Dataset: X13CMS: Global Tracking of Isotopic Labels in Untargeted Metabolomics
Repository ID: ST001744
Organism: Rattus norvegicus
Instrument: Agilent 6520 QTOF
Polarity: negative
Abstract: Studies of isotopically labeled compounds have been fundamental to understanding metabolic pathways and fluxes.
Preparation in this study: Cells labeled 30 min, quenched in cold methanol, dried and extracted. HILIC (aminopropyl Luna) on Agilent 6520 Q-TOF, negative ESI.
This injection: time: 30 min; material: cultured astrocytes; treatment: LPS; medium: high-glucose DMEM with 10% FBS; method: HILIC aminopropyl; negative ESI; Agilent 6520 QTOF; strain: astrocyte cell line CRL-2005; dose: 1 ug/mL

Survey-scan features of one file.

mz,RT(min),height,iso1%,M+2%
227.195,25.48,4.3e3,-,-
376.959,25.48,2.6e3,-,-
228.102,25.52,5.8e3,-,-
411.160,25.52,4.2e3,-,-
407.078,25.53,6.3e3,-,-
423.052,25.56,6.5e3,22,-
489.079,25.56,2.7e3,-,-
203.055,25.58,3.4e3,-,-
314.182,25.58,3.0e3,-,-
257.093,25.59,6.3e3,-,-
295.087,25.59,3.2e3,-,-
395.185,25.64,3.0e3,-,-
441.231,25.66,2.7e3,-,-
391.104,25.70,2.7e3,-,-
257.104,25.72,6.4e3,-,-
357.168,25.73,1.1e4,-,-
276.085,25.83,3.5e3,-,-
283.066,25.83,2.6e3,-,-
322.961,25.83,2.4e3,-,-
285.099,25.84,5.7e3,-,-
270.097,25.84,2.5e3,-,-
320.994,25.88,1.1e4,-,-
356.182,25.89,4.4e3,-,-
909.313,25.91,2.7e3,53,-
358.170,25.92,2.7e3,-,-
256.086,25.94,2.9e3,-,-
211.061,25.95,2.8e3,-,-
257.088,25.97,6.1e3,-,-
257.104,26.06,5.2e3,-,-
193.052,26.08,9.8e3,-,-
299.153,26.08,2.9e3,-,-
167.066,26.08,2.7e3,-,-
271.083,26.09,8.6e3,-,-
294.960,26.09,3.1e3,-,-
277.119,26.13,2.4e3,-,-
161.045,26.17,2.7e3,-,-
305.021,26.20,7.1e3,12,-
185.080,26.20,6.5e3,-,-
192.068,26.22,3.4e3,-,-
257.069,26.25,6.9e3,-,-
402.997,26.27,4.1e3,-,-
358.168,26.27,2.4e3,-,-
376.960,26.30,3.0e3,-,-
343.150,26.31,2.8e3,-,-
315.121,26.31,2.6e3,-,-
257.070,26.41,6.9e3,-,-
225.092,26.42,2.9e3,-,-
196.071,26.55,3.8e3,-,-
325.155,26.55,3.0e3,-,-
263.010,26.61,2.6e3,-,-
263.008,26.74,3.0e3,-,-
217.011,26.75,3.8e3,-,-
136.033,26.83,3.9e3,-,-
278.984,26.94,3.6e3,-,-
151.025,27.00,1.3e4,-,-
292.078,27.14,1.1e4,-,-
300.104,27.30,2.5e3,-,-
227.199,27.30,2.5e3,-,-
118.049,27.63,7.8e3,-,-
275.105,27.69,5.4e3,-,-
315.108,27.78,3.7e3,-,-
269.086,27.78,3.4e3,-,-
301.094,27.86,7.0e3,25,-
325.061,27.91,3.5e3,-,-
299.075,27.99,3.1e3,-,-
87.009,28.02,1.1e4,-,-
83.025,28.14,4.8e3,-,-
179.052,28.24,6.4e3,-,-
196.983,28.24,5.5e3,-,-
262.954,28.30,2.8e3,-,-
114.980,28.32,5.6e3,-,-
116.965,28.33,3.3e3,-,-
181.007,28.36,8.2e3,-,-
56.996,28.39,3.0e3,-,-
100.985,28.39,2.4e3,-,-
192.955,28.41,6.0e3,-,-
214.938,28.46,2.6e3,-,-
258.985,28.49,2.9e3,-,-
198.966,28.57,2.5e3,-,-
174.990,28.60,5.6e3,-,-
271.082,28.66,2.5e3,-,-
201.024,28.74,6.9e3,-,-
299.004,28.74,3.6e3,-,-
263.008,28.88,2.5e3,-,-
348.137,29.07,3.3e3,-,-
245.043,29.08,2.5e3,-,-
143.009,29.16,3.4e3,-,-
296.105,29.25,8.0e3,-,-
290.085,29.29,4.7e3,-,-
165.039,29.30,1.1e4,-,-
143.012,29.57,3.8e3,-,-
262.997,29.57,2.5e3,-,-
280.101,29.60,3.9e3,-,-
221.052,29.60,3.2e3,-,-
307.112,29.69,5.4e3,-,-
395.135,29.69,3.8e3,-,-
145.061,29.69,2.9e3,-,-
220.089,29.72,2.8e3,-,-
194.984,29.79,2.4e3,-,-
207.067,29.93,8.8e3,-,-
325.057,29.96,2.5e3,-,-
215.032,30.11,2.7e3,-,-
325.055,30.21,2.6e3,-,-
287.050,30.27,3.4e3,-,-
287.051,30.54,3.3e3,-,-
256.991,30.55,4.5e3,-,-
143.018,30.60,3.2e3,-,-
272.103,30.60,2.5e3,-,-
274.060,30.63,2.7e3,-,-
143.022,30.77,3.0e3,-,-
247.039,30.80,3.4e3,-,-
202.986,30.82,5.2e3,-,-
308.096,30.86,7.6e3,-,-
159.000,30.88,3.7e3,-,-
338.993,30.88,2.4e3,-,-
314.976,30.91,3.8e3,-,-
61.989,30.93,1.2e4,-,-
332.982,30.96,3.2e3,-,-
215.031,30.99,3.2e3,-,-
258.980,31.00,2.4e3,-,-
256.993,31.10,7.4e3,-,-
252.968,31.10,6.7e3,-,-
381.004,31.10,2.9e3,-,-
374.988,31.11,7.8e3,-,-
220.994,31.15,3.9e3,-,-
271.084,31.16,3.1e3,-,-
219.003,31.18,4.1e3,-,-
332.980,31.18,3.2e3,-,-
173.006,31.22,3.8e3,-,-
416.968,31.25,2.8e3,-,-
317.000,31.29,3.0e3,-,-
334.966,31.30,3.2e3,-,-
187.008,31.38,2.9e3,-,-
143.023,31.47,2.9e3,-,-
394.976,31.47,2.6e3,-,-
288.083,31.50,3.7e3,-,-
283.026,31.52,6.6e3,-,-
359.011,31.55,5.7e3,-,-
318.992,31.63,4.5e3,-,-
288.082,31.68,4.1e3,-,-
241.012,31.68,2.6e3,-,-
237.991,31.69,4.7e3,-,-
203.020,31.71,1.3e4,10,-
343.035,31.74,2.5e3,-,-
254.955,31.80,3.8e3,-,-
258.980,31.80,3.4e3,-,-
241.013,31.82,2.4e3,-,-
221.053,31.85,5.6e3,-,-
159.011,31.94,8.4e3,20,-
68.996,31.96,6.9e3,-,-
156.002,32.02,4.1e3,-,-
179.048,32.05,2.9e3,-,-
143.022,32.30,2.8e3,-,-
267.070,32.43,3.6e3,-,-
185.078,32.44,2.5e3,-,-
241.013,32.51,2.5e3,-,-
143.026,32.60,2.4e3,-,-
333.056,32.69,8.9e3,14,-
179.048,32.69,2.6e3,-,-
132.981,32.73,3.0e3,-,-
259.126,32.74,2.6e3,-,-
274.058,32.76,2.8e3,-,-
154.946,32.79,3.0e3,-,-
134.971,32.88,5.4e3,-,-
198.963,32.88,2.4e3,-,-
116.961,32.90,4.1e3,-,-
150.943,32.90,2.5e3,-,-
100.985,32.91,4.2e3,-,-
56.996,32.93,5.4e3,-,-
96.977,32.94,6.7e3,-,-
95.980,32.94,5.4e3,-,-
98.971,32.98,3.0e3,-,-
169.985,32.99,3.2e3,-,-
230.000,33.01,4.1e3,-,-
214.028,33.02,6.3e3,-,-
323.043,33.05,6.5e3,-,-
456.079,33.07,2.9e3,-,-
339.019,33.08,4.8e3,-,-
508.055,33.08,2.6e3,-,-
470.093,33.13,4.5e3,-,-
486.072,33.15,5.2e3,-,-
339.043,33.15,4.3e3,-,-
304.071,33.15,3.8e3,-,-
114.019,33.15,2.5e3,-,-
115.003,33.16,6.1e3,-,-
464.080,33.16,4.2e3,-,-
302.063,33.19,7.5e3,-,-
129.038,33.21,4.6e3,-,-
244.015,33.23,8.8e3,-,-
150.058,33.23,8.4e3,-,-
318.080,33.24,4.4e3,-,-
319.066,33.24,3.0e3,-,-
293.097,33.26,4.7e3,-,-
478.094,33.26,3.7e3,-,-
151.061,33.26,3.5e3,-,-
130.041,33.27,5.0e3,-,-
355.034,33.27,4.0e3,-,-
522.063,33.27,3.7e3,-,-
502.078,33.29,2.9e3,-,-
103.059,33.30,1.2e4,-,-
